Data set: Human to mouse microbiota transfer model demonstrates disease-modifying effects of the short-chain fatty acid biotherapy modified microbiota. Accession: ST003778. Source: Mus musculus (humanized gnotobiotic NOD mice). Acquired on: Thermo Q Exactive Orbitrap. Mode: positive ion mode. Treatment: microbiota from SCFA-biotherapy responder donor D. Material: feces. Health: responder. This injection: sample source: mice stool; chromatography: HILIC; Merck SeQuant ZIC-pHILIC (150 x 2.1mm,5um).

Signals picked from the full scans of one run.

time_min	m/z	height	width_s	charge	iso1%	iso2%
20.63	315.1551	3.8e6	28	-	-	-
20.63	251.1393	2.6e6	16	-	-	-
20.63	191.1394	2.4e6	17	-	-	-
20.63	272.1727	2.1e6	14	-	-	-
20.65	324.1918	3.6e6	37	1	23	-
20.65	213.0995	3.2e6	40	-	-	-
20.65	384.2125	2.6e6	38	-	-	-
20.65	356.1821	2.3e6	22	-	-	-
20.65	371.1816	1.5e6	44	-	-	-
20.65	369.2137	1.2e6	12	-	-	-
20.67	407.2293	4.4e6	14	-	-	-
20.67	316.1863	3.2e6	14	-	-	-
20.67	346.2094	1.2e6	8	-	-	-
20.67	359.1632	1.1e6	12	-	-	-
20.68	310.1765	3.8e6	27	-	-	-
20.68	359.2011	3.2e6	25	-	-	-
20.68	332.1693	2.6e6	16	-	-	-
20.68	228.1338	1.9e6	17	-	-	-
20.68	159.6234	1.6e6	12	-	-	-
20.70	104.1190	1.6e6	8	-	-	-
20.70	333.1765	1.3e6	17	-	-	-
20.70	458.2234	1.1e6	32	-	-	-
20.71	345.1657	2.1e6	33	-	-	-
20.73	379.2337	1.5e6	18	-	-	-
20.73	409.2446	1.4e6	16	-	-	-
20.73	278.1867	1.4e6	28	-	-	-
20.73	251.1595	1.3e6	18	-	-	-
20.73	263.1393	1.1e6	45	-	-	-
20.74	481.2146	2.3e6	13	-	-	-
20.74	265.1754	1.2e6	24	-	-	-
20.76	322.1763	3.0e6	42	1	18	-
20.77	250.1557	5.4e6	16	-	-	-
20.77	416.2035	4.7e6	16	1	22	-
20.77	200.1400	2.0e6	17	-	-	-
20.77	172.1449	1.3e6	25	-	-	-
20.77	361.1761	1.2e6	22	-	-	-
20.79	147.1132	2.8e6	19	-	-	-
20.79	281.1501	2.7e6	20	1	20	-
20.79	266.1610	1.7e6	24	-	-	-
20.79	326.1708	1.6e6	16	-	-	-
20.79	117.1106	1.5e6	18	-	-	-
20.79	176.1480	1.2e6	13	-	-	-
20.81	249.1814	3.5e6	12	1	17	-
20.81	120.1022	1.7e6	15	-	-	-
20.81	115.0949	1.4e6	18	-	-	-
20.81	475.3263	1.2e6	40	-	-	-
20.81	161.1290	1.1e6	23	-	-	-
20.82	272.1972	2.6e6	21	1	29	-
20.82	353.1708	1.2e6	13	-	-	-
20.84	316.1619	3.3e6	24	-	-	-
20.85	370.1975	2.8e6	29	1	18	-
20.87	413.2518	4.2e6	14	-	-	-
20.87	273.1566	1.3e6	35	-	-	-
20.87	255.6559	1.2e6	16	-	-	-
20.88	382.1977	4.7e6	21	1	23	-
20.88	355.2341	4.2e6	12	1	23	-
20.88	165.1027	2.8e6	69	-	-	-
20.88	431.2621	2.7e6	17	-	-	-
20.88	117.5839	2.1e6	4	-	-	-
20.88	336.1736	2.0e6	15	-	-	-
20.88	207.6400	1.6e6	5	-	-	-
20.90	401.2413	5.5e6	9	1	18	-
20.90	352.1869	5.0e6	26	-	-	-
20.90	298.1887	4.3e6	14	1	15	-
20.90	283.1655	3.9e6	37	-	-	-
20.92	272.1610	1.6e6	19	-	-	-
20.93	347.1821	4.9e6	16	1	15	-
20.93	123.0406	3.5e6	396	-	-	-
20.93	301.1878	3.4e6	21	-	-	-
20.93	216.1347	2.0e6	13	-	-	-
20.93	402.2221	1.8e6	16	-	-	-
20.93	150.1128	1.3e6	22	-	-	-
20.95	392.1901	5.2e6	18	1	14	-
20.95	270.1444	3.7e6	19	-	-	-
20.95	288.0936	3.4e6	55	-	-	-
20.95	287.6696	2.9e6	18	-	-	-
20.95	341.1710	2.0e6	26	-	-	-
20.95	228.1704	1.6e6	21	-	-	-
20.96	387.2332	1.3e6	14	-	-	-
20.96	399.1759	1.3e6	22	1	38	-
20.98	527.2366	1.3e6	12	-	-	-
20.99	362.2042	3.6e6	15	1	24	-
21.01	343.1867	4.8e6	24	-	-	-
21.01	327.2038	2.3e6	12	-	-	-
21.01	391.2168	2.1e6	10	-	-	-
21.01	303.1686	1.5e6	18	-	-	-
21.01	444.2343	1.5e6	11	-	-	-
21.01	417.2459	1.4e6	17	-	-	-
21.02	138.1120	2.9e6	13	-	-	-
21.02	224.1306	2.5e6	21	2	31	-
21.02	189.1781	2.0e6	13	-	-	-
21.02	189.1462	1.5e6	10	-	-	-
21.02	353.1851	1.3e6	17	-	-	-
21.04	130.0865	3.6e6	20	-	-	-
21.04	373.1969	1.5e6	18	-	-	-
21.04	254.1499	1.3e6	18	-	-	-
21.06	429.2464	3.9e6	19	1	26	-
21.06	314.1804	1.5e6	8	-	-	-
21.06	233.1501	1.3e6	11	-	-	-
21.07	130.6024	1.3e6	13	-	-	-
21.09	189.1746	1.1e6	12	-	-	-
21.10	209.1290	5.6e6	39	1	14	-
21.10	134.1178	3.2e6	23	1	9	-
21.10	409.1643	1.1e6	16	-	-	-
21.15	265.1114	3.4e6	42	-	-	-
21.15	262.1555	3.4e6	40	-	-	-
21.15	297.1447	2.0e6	27	1	25	-
21.15	290.2080	1.1e6	20	-	-	-
21.17	340.1873	5.3e6	15	1	22	-
21.17	374.1925	4.7e6	14	1	23	-
21.17	244.1657	2.0e6	17	-	-	-
21.17	383.1942	2.0e6	15	-	-	-
21.17	166.1078	1.5e6	22	-	-	-
21.18	325.1880	2.1e6	18	1	15	-
21.20	92.0707	2.8e6	23	-	-	-
21.20	284.1595	2.0e6	24	-	-	-
21.20	324.1560	1.8e6	14	-	-	-
21.20	213.1451	1.4e6	18	-	-	-
21.20	270.1553	1.2e6	11	-	-	-
21.20	274.1395	1.1e6	21	-	-	-
21.20	118.0864	1.1e6	45	-	-	-
21.21	425.1920	2.9e6	24	1	32	-
21.21	239.1196	2.0e6	13	-	-	-
21.23	266.1615	4.9e6	13	1	16	-
21.23	368.1818	3.4e6	17	1	23	-
21.23	317.0975	2.9e6	14	-	-	-
21.23	215.1288	2.4e6	19	-	-	-
21.23	386.1921	2.3e6	18	1	23	-
21.23	106.0864	1.9e6	21	-	-	-
21.23	312.1643	1.5e6	14	-	-	-
21.23	377.1930	1.3e6	23	-	-	-
21.24	136.0971	3.6e6	21	-	-	-
21.24	359.1817	2.9e6	30	-	-	-
21.24	256.1385	2.2e6	38	-	-	-
21.24	221.1500	1.9e6	13	-	-	-
21.24	303.2024	1.1e6	11	-	-	-
21.26	398.1922	2.9e6	29	1	22	-
21.26	417.1860	2.0e6	21	1	24	-
21.26	338.1713	1.8e6	25	1	28	-
21.26	275.1508	1.8e6	24	-	-	-
21.26	465.2087	1.3e6	23	-	-	-
21.28	296.1603	2.2e6	18	1	23	-
21.28	330.1660	1.9e6	9	-	-	-
21.28	404.2030	1.7e6	13	-	-	-
21.29	347.1946	3.9e6	20	-	-	-
21.29	163.1081	3.1e6	15	-	-	-
21.29	252.1346	3.1e6	14	-	-	-
21.29	284.1734	1.2e6	11	-	-	-
21.31	437.2248	2.0e6	18	1	21	-
21.31	188.1399	1.6e6	16	-	-	-
21.31	161.1289	1.5e6	10	-	-	-
21.35	359.1621	1.3e6	13	-	-	-
21.35	235.1656	1.2e6	11	-	-	-
21.35	407.2028	1.2e6	16	-	-	-
21.35	495.2192	1.1e6	16	-	-	-
21.37	331.1498	2.2e6	21	1	28	-
21.37	191.1396	1.9e6	12	-	-	-
21.37	442.1994	1.2e6	13	-	-	-
21.38	437.1402	1.9e6	17	1	24	-
21.38	214.1554	1.7e6	16	-	-	-
21.38	421.1821	1.2e6	25	-	-	-
21.40	377.1188	1.1e6	15	1	30	-
21.42	195.1135	3.4e6	36	1	15	-
21.42	236.1764	3.3e6	21	-	-	-
21.42	259.1407	2.8e6	15	-	-	-
21.42	115.0868	1.1e6	12	-	-	-
21.43	116.0708	4.1e6	14	1	7	-
21.43	327.2032	4.1e6	19	1	16	-
21.43	229.1550	1.5e6	13	-	-	-
21.43	228.1460	1.3e6	18	-	-	-
21.43	405.1872	1.3e6	32	-	-	-
21.43	448.2087	1.2e6	37	-	-	-
21.45	124.0760	1.7e6	20	-	-	-
21.46	285.1448	4.3e6	69	-	-	-
21.46	132.1022	1.7e6	27	-	-	-
21.51	229.1664	2.5e6	16	-	-	-
21.51	177.1237	1.7e6	15	-	-	-
21.53	197.1291	4.6e6	30	1	12	-
21.53	389.1924	2.5e6	18	-	-	-
21.54	318.1770	1.9e6	28	-	-	-
21.54	194.1392	1.8e6	16	-	-	-
21.54	156.1499	1.5e6	107	-	-	-
21.54	237.1240	1.3e6	29	-	-	-
21.54	242.1616	1.2e6	14	-	-	-
21.56	302.1436	1.6e6	19	-	-	-
21.56	141.1138	1.5e6	66	-	-	-
21.56	159.1132	1.2e6	19	-	-	-
21.57	276.1561	2.6e6	51	-	-	-
21.57	454.2037	1.7e6	38	-	-	-
21.57	375.1759	1.7e6	29	-	-	-
21.59	262.1766	1.9e6	15	-	-	-
21.59	406.1335	1.5e6	15	-	-	-
21.59	311.1415	1.4e6	14	-	-	-
21.60	238.1357	2.9e6	14	-	-	-
21.60	329.1524	2.8e6	15	1	29	-
21.60	303.1913	1.3e6	16	-	-	-
21.60	419.2145	1.1e6	14	-	-	-
21.62	407.1294	5.5e6	16	1	24	7
21.62	399.1882	5.4e6	16	1	21	-
21.62	122.0813	2.0e6	24	-	-	-
21.62	279.1451	2.0e6	20	-	-	-
21.62	192.6163	1.2e6	16	-	-	-
21.64	167.1184	5.3e6	18	1	14	-
21.64	252.1346	5.1e6	13	1	12	-
21.64	360.1652	5.0e6	26	-	-	-
21.64	97.9915	4.9e6	161	-	-	-
21.64	343.1982	4.5e6	15	1	16	-
21.64	139.0182	3.3e6	473	-	-	-
21.64	146.1655	1.9e6	90	-	-	-
21.64	316.1877	1.3e6	11	-	-	-
21.64	181.0906	1.2e6	28	1	22	-
21.65	354.1818	3.4e6	49	-	-	-
21.65	393.1876	2.0e6	20	-	-	-
21.67	274.1396	2.4e6	32	1	18	-
21.68	130.0866	3.5e6	14	-	-	-
21.68	273.1566	1.9e6	12	1	13	-
21.70	254.1503	2.5e6	16	1	9	-
21.70	211.1447	2.4e6	18	1	15	-
21.70	126.0552	1.2e6	44	-	-	-
21.71	423.1982	1.9e6	14	1	25	-
21.71	144.1023	1.6e6	15	-	-	-
21.75	481.2038	3.0e6	15	-	-	-
21.76	152.0921	3.8e6	28	-	-	-
21.76	135.0919	3.2e6	44	-	-	-
21.76	256.1294	1.6e6	11	-	-	-
21.78	117.1025	1.7e6	21	-	-	-
21.79	376.1719	5.2e6	16	1	18	-
21.81	175.1446	1.1e6	36	-	-	-
21.89	234.1342	3.8e6	43	-	-	-
21.89	453.1351	1.2e6	22	-	-	-
21.89	214.1085	1.2e6	21	-	-	-
21.91	139.0869	1.2e6	30	-	-	-
21.95	290.1432	1.5e6	17	-	-	-
22.00	219.1344	4.1e6	28	-	-	-
22.00	189.1352	3.2e6	20	1	7	-
22.02	345.1469	2.4e6	18	1	17	-
22.02	422.1281	1.7e6	17	-	-	-
22.05	271.1292	1.7e6	30	1	18	-
22.05	303.0818	1.7e6	20	1	18	-
22.05	215.1507	1.4e6	21	-	-	-
22.06	379.1710	2.0e6	20	1	18	-
22.08	439.1930	2.9e6	14	-	-	-
22.11	275.1719	4.1e6	16	1	13	-
22.17	191.1032	3.2e6	15	1	9	-
22.17	191.0772	1.3e6	18	-	-	-
22.19	169.0953	5.6e6	16	1	8	-
22.19	97.9915	4.2e6	41	-	-	-
22.19	129.1025	3.7e6	32	-	-	-
22.19	304.1503	1.3e6	58	-	-	-
22.20	226.0870	1.5e6	16	1	18	-
22.20	293.2186	1.1e6	10	1	23	-
22.22	358.2009	2.5e6	17	1	14	-
22.22	155.1274	2.4e6	14	-	-	-
22.22	229.1296	1.3e6	25	-	-	-
22.22	148.1103	1.2e6	12	-	-	-
22.24	147.1253	1.2e6	15	-	-	-
22.24	147.1034	1.2e6	13	-	-	-
22.24	257.6408	1.1e6	14	2	39	-
22.25	288.0937	2.5e6	21	-	-	-
22.31	241.1189	2.1e6	26	-	-	-
22.46	204.1349	3.7e6	46	1	10	-
22.49	378.1764	3.7e6	40	1	22	-
22.68	90.0915	1.7e6	9	-	-	-
22.80	165.1028	1.9e6	45	-	-	-
22.89	97.9915	3.8e6	8	-	-	-
23.04	235.1083	2.0e6	54	1	18	-
23.10	292.1509	3.1e6	55	1	13	-
23.20	97.9915	4.1e6	18	-	-	-
23.31	146.1292	1.6e6	41	-	-	-
23.36	175.1453	2.3e6	6	-	-	-
23.42	174.1244	2.3e6	41	-	-	-
23.44	232.1296	3.1e6	58	1	13	-
23.44	175.1353	2.8e6	19	-	-	-
23.44	175.0945	2.1e6	9	-	-	-
23.44	175.1487	1.6e6	10	-	-	-
23.44	175.1399	1.3e6	21	-	-	-
23.45	349.2312	1.1e6	12	1	15	-
23.47	97.9915	4.6e6	117	-	-	-
23.47	219.1092	3.6e6	20	-	-	-
23.47	386.2072	3.2e6	24	1	18	-
23.47	158.0927	1.6e6	23	-	-	-
23.47	116.0708	1.5e6	30	1	9	-
23.47	130.0978	1.4e6	25	-	-	-
23.49	176.1162	3.7e6	26	-	-	-
23.49	197.1013	1.7e6	20	-	-	-
23.50	175.0872	1.2e6	5	-	-	-
23.58	214.6224	1.9e6	26	2	19	-
23.93	115.0868	2.4e6	29	1	7	-
23.95	215.0934	1.2e6	89	-	-	-
24.00	167.0820	1.6e6	35	1	10	-
24.21	218.1140	3.2e6	58	-	-	-
24.56	202.1193	2.6e6	79	-	-	-
25.28	161.0919	1.5e6	34	-	-	-
25.49	97.9915	4.7e6	20	-	-	-
25.91	97.9915	4.4e6	33	-	-	-
26.23	172.1086	2.7e6	96	-	-	-
26.26	97.9915	4.5e6	63	-	-	-
26.84	212.0873	1.1e6	18	-	-	-
27.07	234.0776	4.2e6	110	-	-	-
27.08	317.1727	2.8e6	8	1	19	-
27.11	165.0551	2.9e6	10	1	9	-
27.11	183.0658	2.3e6	10	1	10	-
27.11	161.0971	2.0e6	10	1	15	-
27.11	294.2068	1.6e6	10	1	17	-
27.11	221.1178	1.5e6	10	1	13	-
27.11	277.1803	1.4e6	9	1	21	-
27.11	312.2174	1.4e6	8	1	17	-
27.13	196.9551	1.8e6	7	-	-	-
27.13	296.2225	1.3e6	9	1	19	-
27.13	104.0707	1.2e6	21	1	10	-
27.13	203.1074	1.1e6	10	1	16	-
27.14	102.0915	2.1e6	12	1	6	-
27.14	274.9323	1.3e6	8	-	-	-
27.18	171.1133	2.8e6	122	-	-	-
27.27	214.0913	4.2e6	196	-	-	-
27.28	349.2651	1.3e6	22	-	-	-
27.30	194.1182	2.2e6	35	-	-	-
27.36	100.0758	1.3e6	56	-	-	-
27.39	144.1386	3.1e6	24	1	12	-
27.41	199.1699	1.3e6	18	-	-	-
27.41	275.1757	1.1e6	20	-	-	-
27.42	228.1961	4.8e6	21	1	11	-
27.42	223.0970	4.1e6	18	1	14	-
27.42	340.2262	2.0e6	10	-	-	-
27.42	343.2951	1.3e6	17	-	-	-
27.44	158.1543	5.1e6	18	1	14	-
27.44	177.0551	3.9e6	17	-	-	-
27.44	253.1917	1.6e6	15	-	-	-
27.44	234.1856	1.6e6	14	-	-	-
27.45	497.3382	4.9e6	21	1	38	-
27.45	149.0236	4.9e6	25	-	-	-
27.45	400.2446	4.7e6	25	1	26	-
27.45	279.1593	3.9e6	19	1	19	-
27.45	172.1700	2.1e6	18	-	-	-
27.45	217.1077	2.0e6	29	-	-	-
27.45	393.3124	1.4e6	17	-	-	-
27.47	278.2132	4.0e6	18	-	-	-
27.47	222.1493	3.3e6	20	-	-	-
27.47	383.2177	3.2e6	21	1	25	-
27.47	343.1542	2.9e6	15	-	-	-
27.47	360.1813	2.7e6	17	1	32	-
27.47	220.1336	2.3e6	17	-	-	-
27.47	192.1389	2.0e6	16	-	-	-
27.47	238.1808	1.8e6	19	-	-	-
27.47	243.2070	1.4e6	13	-	-	-
27.47	331.7557	1.3e6	79	-	-	-
27.47	340.2037	1.2e6	22	-	-	-
27.47	256.1549	1.2e6	16	-	-	-
27.47	234.1339	1.1e6	24	-	-	-
27.47	155.1182	1.1e6	26	-	-	-
27.48	701.4944	3.1e6	17	1	42	-
27.48	475.3259	2.7e6	19	-	-	-
27.48	172.1336	2.3e6	45	1	13	-
27.48	114.0915	1.7e6	29	-	-	-
27.48	238.1445	1.3e6	28	-	-	-
27.50	453.2782	1.7e6	28	-	-	-
27.50	316.1891	1.5e6	17	-	-	-
27.50	272.2588	1.4e6	20	-	-	-
27.51	209.1652	1.8e6	24	-	-	-
27.51	207.1596	1.4e6	23	-	-	-
27.51	85.0640	1.1e6	80	-	-	-
27.53	228.2324	1.8e6	19	-	-	-
27.53	227.1993	1.2e6	21	-	-	-
27.56	276.7283	5.3e6	92	-	-	-
27.56	340.2942	2.0e6	22	-	-	-
27.56	453.3972	1.3e6	25	-	-	-
27.56	453.2371	1.1e6	12	-	-	-
27.59	227.6775	2.3e6	40	-	-	-
27.59	340.1908	1.9e6	22	2	45	-
27.59	340.3164	1.6e6	6	-	-	-
27.62	123.0555	1.3e6	46	-	-	-
27.64	340.2262	2.3e6	6	-	-	-
27.67	225.1966	2.8e6	21	1	16	-
27.73	180.1024	1.4e6	21	-	-	-
27.85	198.0048	1.2e6	16	-	-	-
28.24	331.2544	2.9e6	86	-	-	-
28.27	340.1905	1.5e6	6	2	41	-
28.29	702.4965	1.1e6	23	-	-	-
28.32	351.2507	4.3e6	39	-	-	-
28.35	340.2166	2.7e6	75	2	27	-
28.36	340.3154	1.1e6	22	2	42	-
28.38	277.2300	2.3e6	43	-	-	-
28.39	351.7521	1.8e6	39	-	-	-
28.39	340.2040	1.2e6	40	-	-	-
28.42	112.0871	2.3e6	108	-	-	-
29.26	151.0329	1.7e6	22	-	-	-
